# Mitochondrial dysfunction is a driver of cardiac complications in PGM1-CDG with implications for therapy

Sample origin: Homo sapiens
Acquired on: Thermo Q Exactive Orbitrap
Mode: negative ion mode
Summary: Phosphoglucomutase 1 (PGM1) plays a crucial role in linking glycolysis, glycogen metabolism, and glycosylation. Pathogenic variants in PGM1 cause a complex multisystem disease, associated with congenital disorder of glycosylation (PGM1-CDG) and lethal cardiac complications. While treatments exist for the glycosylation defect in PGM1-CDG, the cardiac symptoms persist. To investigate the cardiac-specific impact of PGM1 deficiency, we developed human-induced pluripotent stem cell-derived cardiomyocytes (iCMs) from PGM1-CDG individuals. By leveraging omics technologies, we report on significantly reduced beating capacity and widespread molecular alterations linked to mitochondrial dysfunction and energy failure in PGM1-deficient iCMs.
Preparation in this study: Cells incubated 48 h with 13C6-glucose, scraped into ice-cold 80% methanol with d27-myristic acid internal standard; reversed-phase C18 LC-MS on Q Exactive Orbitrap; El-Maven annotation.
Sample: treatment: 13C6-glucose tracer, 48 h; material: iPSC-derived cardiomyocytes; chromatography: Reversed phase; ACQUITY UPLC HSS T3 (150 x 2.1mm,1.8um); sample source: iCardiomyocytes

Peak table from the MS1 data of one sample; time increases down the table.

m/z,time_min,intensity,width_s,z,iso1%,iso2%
294.132,24.55,1.0e6,37,-,-,-
292.153,24.55,9.1e5,17,-,-,-
351.265,24.55,5.2e5,13,-,-,-
210.155,24.56,2.6e6,10,-,-,-
390.151,24.56,1.1e6,41,-,-,-
252.124,24.56,6.3e5,12,-,-,-
210.160,24.56,5.0e5,9,-,-,-
437.223,24.57,7.3e5,7,-,-,-
124.040,24.57,7.2e5,18,-,-,-
497.324,24.59,5.4e5,31,-,-,-
301.177,24.59,5.3e5,14,-,-,-
285.263,24.60,3.2e6,18,1,12,-
338.270,24.60,5.5e5,16,-,-,-
481.329,24.62,4.9e5,20,-,-,-
116.921,24.65,4.8e6,189,-,-,-
251.176,24.65,1.7e6,15,1,17,-
212.166,24.66,4.4e6,21,1,14,-
313.213,24.66,1.2e6,47,-,-,-
539.335,24.66,8.4e5,23,1,32,-
286.239,24.67,5.2e5,98,-,-,-
574.387,24.68,1.3e6,10,1,30,-
347.233,24.68,1.2e6,13,1,20,-
340.285,24.68,5.0e5,20,-,-,-
142.124,24.69,5.3e6,14,1,10,-
525.355,24.69,2.3e6,35,1,29,-
471.308,24.69,9.1e5,11,1,22,-
244.155,24.70,1.8e6,18,-,-,-
191.108,24.70,7.2e5,13,-,-,-
509.361,24.73,4.5e6,13,-,-,-
342.228,24.74,1.1e7,15,1,19,-
312.127,24.74,1.9e6,12,1,17,-
240.124,24.74,1.3e6,22,1,15,-
160.106,24.74,6.1e5,197,-,-,-
227.129,24.75,1.6e7,12,1,13,-
183.139,24.75,1.5e6,12,-,-,-
310.166,24.76,1.5e6,19,1,20,-
510.364,24.76,1.4e6,11,1,17,-
537.319,24.76,5.1e5,9,-,-,-
156.100,24.76,4.7e5,15,-,-,-
73.030,24.77,1.6e7,17,-,-,-
328.176,24.77,5.9e5,90,-,-,-
454.282,24.78,7.0e5,10,-,-,-
184.134,24.79,5.2e6,13,1,11,-
132.924,24.79,5.1e6,50,-,-,-
511.340,24.79,2.5e6,19,-,-,-
166.124,24.79,1.0e6,12,-,-,-
225.161,24.80,5.2e5,17,-,-,-
237.161,24.80,5.0e5,18,-,-,-
370.187,24.80,4.7e5,18,-,-,-
229.144,24.81,1.0e7,13,1,13,-
197.118,24.81,7.2e5,40,-,-,-
512.343,24.81,7.7e5,15,-,-,-
511.396,24.81,5.6e5,13,-,-,-
285.182,24.82,5.4e5,19,-,-,-
343.259,24.83,1.2e7,14,1,19,-
238.145,24.83,1.7e6,29,1,17,-
228.160,24.84,8.5e6,13,-,-,-
344.207,24.84,3.5e6,19,1,22,-
283.239,24.84,2.2e6,16,-,-,-
324.145,24.84,5.4e5,11,-,-,-
199.134,24.85,1.0e6,19,-,-,-
319.215,24.85,6.7e5,14,-,-,-
510.392,24.86,1.8e6,12,-,-,-
330.192,24.86,5.9e5,31,-,-,-
128.950,24.87,1.2e6,231,-,-,-
456.297,24.87,5.5e5,15,-,-,-
242.176,24.88,6.0e6,14,1,15,-
155.072,24.88,1.4e6,256,-,-,-
238.109,24.88,1.0e6,11,-,-,-
138.093,24.88,6.3e5,14,-,-,-
113.097,24.88,5.8e5,115,-,-,-
411.123,24.88,5.5e5,8,-,-,-
303.192,24.90,5.8e5,28,-,-,-
296.150,24.91,9.5e5,21,-,-,-
209.118,24.91,8.8e5,13,-,-,-
243.171,24.92,2.4e6,14,1,12,-
483.308,24.92,5.9e5,17,-,-,-
226.153,24.93,6.2e5,2,-,-,-
523.340,24.94,1.3e6,27,-,-,-
312.181,24.95,3.4e6,25,1,21,-
266.140,24.95,9.4e5,44,-,-,-
356.207,24.96,2.7e6,22,1,18,-
236.096,24.96,8.5e5,11,-,-,-
289.165,24.96,8.1e5,33,-,-,-
213.150,24.98,1.1e6,16,-,-,-
256.119,24.98,6.4e5,18,-,-,-
222.150,25.00,1.2e6,32,-,-,-
298.166,25.00,1.1e6,40,1,19,-
352.158,25.00,4.9e5,45,-,-,-
227.177,25.01,2.5e6,42,1,12,-
141.092,25.02,1.5e7,5,-,-,-
228.160,25.03,1.4e7,17,1,15,-
268.155,25.05,5.1e6,12,1,14,-
507.345,25.07,1.8e6,18,1,25,-
272.187,25.08,2.2e6,71,-,-,-
155.002,25.08,1.4e6,240,-,-,-
100.934,25.09,8.7e6,8,-,-,-
256.155,25.10,1.3e7,13,1,12,-
347.233,25.10,1.7e6,14,1,19,-
223.095,25.11,3.9e6,16,-,-,-
